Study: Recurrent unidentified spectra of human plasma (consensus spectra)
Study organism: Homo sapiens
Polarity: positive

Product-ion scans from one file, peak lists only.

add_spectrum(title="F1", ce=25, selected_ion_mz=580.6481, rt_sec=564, peak_mz=[84.0444, 86.0966, 87.0555, 88.0394, 101.0710, 120.0808, 132.1019, 144.0768, 172.0717, 242.1498, 319.1399, 336.1667, 357.6876, 371.6849, 372.1864, 414.2297, 428.2264, 428.7286, 492.2556, 492.7564, 530.3045, 548.7977], i=[11, 100, 25, 13, 34, 31, 13, 15, 37, 15, 23, 27, 15, 68, 26, 19, 30, 12, 48, 21, 20, 14])

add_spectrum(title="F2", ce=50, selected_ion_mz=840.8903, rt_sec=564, peak_mz=[56.0500, 60.0450, 70.0657, 72.0813, 74.0604, 84.0450, 84.0814, 86.0969, 96.0449, 98.0606, 102.0554, 110.0719, 115.0870, 121.0288, 126.0555, 129.1028, 138.0555, 144.0659, 175.1193, 186.0767, 195.0881, 235.1193], i=[11, 17, 100, 13, 10, 54, 61, 15, 15, 16, 12, 73, 9, 10, 37, 39, 34, 27, 9, 10, 10, 17])

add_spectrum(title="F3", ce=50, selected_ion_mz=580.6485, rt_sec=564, peak_mz=[70.0279, 70.0643, 84.0436, 84.0799, 85.0388, 86.0956, 87.0545, 88.0385, 101.0701, 110.0704, 112.0861, 120.0800, 127.0494, 129.1014, 144.0759, 172.0709, 177.1015, 197.1277, 209.1026, 225.0976, 242.1493, 296.1349], i=[38, 20, 49, 53, 12, 100, 51, 28, 29, 73, 12, 88, 16, 47, 18, 19, 11, 17, 16, 32, 15, 22])

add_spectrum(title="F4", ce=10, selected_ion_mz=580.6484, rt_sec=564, peak_mz=[580.6481, 580.9821], i=[100, 91])

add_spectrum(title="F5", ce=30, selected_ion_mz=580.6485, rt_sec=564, peak_mz=[70.0278, 84.0435, 86.0955, 87.0544, 88.0384, 101.0701, 120.0799, 129.1014, 144.0759, 172.0709, 242.1492, 319.1394, 322.1685, 336.1661, 336.6675, 357.6873, 371.6847, 372.1863, 414.2295, 428.2270, 492.2561, 530.3046], i=[19, 22, 100, 33, 18, 40, 37, 16, 17, 35, 15, 20, 16, 36, 12, 22, 41, 15, 12, 13, 14, 13])

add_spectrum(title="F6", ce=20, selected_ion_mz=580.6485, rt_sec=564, peak_mz=[86.0955, 120.0798, 172.0708, 319.1395, 336.1661, 371.6847, 372.1860, 414.2291, 428.2268, 428.7278, 443.2486, 492.2561, 492.7578, 530.3039, 536.9498, 537.2826, 548.7983, 549.3004, 574.9730, 575.3073, 575.6411, 580.6481], i=[5, 2, 3, 3, 3, 9, 3, 3, 9, 4, 3, 10, 5, 2, 3, 2, 4, 2, 11, 11, 5, 100])

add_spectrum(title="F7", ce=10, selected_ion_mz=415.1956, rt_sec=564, peak_mz=[60.0436, 86.0957, 132.1012, 133.1045, 201.1228, 219.1334, 220.1370, 350.1496, 397.1851, 397.2946, 397.6865, 406.1900, 406.6916, 407.1928, 415.1957], i=[4, 37, 100, 5, 4, 63, 5, 2, 10, 4, 4, 42, 16, 3, 47])

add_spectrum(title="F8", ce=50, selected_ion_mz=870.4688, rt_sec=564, peak_mz=[70.0635, 84.0428, 84.0791, 85.0380, 86.0948, 87.0537, 101.0693, 110.0697, 120.0792, 127.0486, 129.1007, 144.0751, 172.0702, 180.1116, 181.1069, 197.1269, 209.1019, 225.0968, 242.1486, 260.1011, 296.1341, 304.1757], i=[21, 18, 84, 9, 26, 14, 20, 68, 94, 16, 100, 28, 34, 13, 12, 12, 23, 39, 16, 9, 25, 9])

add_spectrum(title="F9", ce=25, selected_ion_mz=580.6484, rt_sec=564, peak_mz=[86.0954, 87.0542, 101.0699, 120.0798, 172.0707, 242.1492, 319.1394, 336.1661, 357.6871, 371.6847, 372.1862, 414.2292, 428.2269, 428.7284, 436.7401, 492.2560, 492.7578, 536.9513, 574.9732, 575.3071, 575.6414, 580.6481], i=[50, 15, 18, 17, 22, 10, 15, 26, 16, 55, 19, 16, 27, 12, 10, 32, 17, 10, 39, 34, 16, 100])

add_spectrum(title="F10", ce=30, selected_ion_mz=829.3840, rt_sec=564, peak_mz=[110.0708, 138.0655, 159.0912, 165.0767, 169.0755, 195.0872, 219.1336, 279.1236, 296.1502, 297.1533, 306.1190, 307.1201, 309.0817, 316.1288, 324.1452, 325.1484, 385.1505, 403.1609, 435.1772, 453.1878, 522.2092, 540.2195], i=[67, 3, 28, 8, 3, 7, 8, 4, 78, 5, 31, 4, 4, 10, 100, 8, 4, 6, 28, 12, 4, 3])

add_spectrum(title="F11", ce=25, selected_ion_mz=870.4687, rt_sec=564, peak_mz=[120.0790, 129.1004, 172.0699, 180.1114, 276.1692, 291.1436, 319.1386, 320.1420, 416.2603, 447.2336, 530.3037, 534.2660, 644.3464, 671.3245, 711.4019, 711.9026, 742.3619, 757.4310, 861.9559, 862.4567, 862.9572, 870.4681], i=[13, 19, 10, 3, 4, 3, 22, 3, 3, 3, 4, 8, 6, 4, 5, 3, 3, 4, 16, 13, 4, 100])

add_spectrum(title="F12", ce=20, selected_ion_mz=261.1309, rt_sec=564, peak_mz=[237.9083, 261.1308], i=[1, 100])
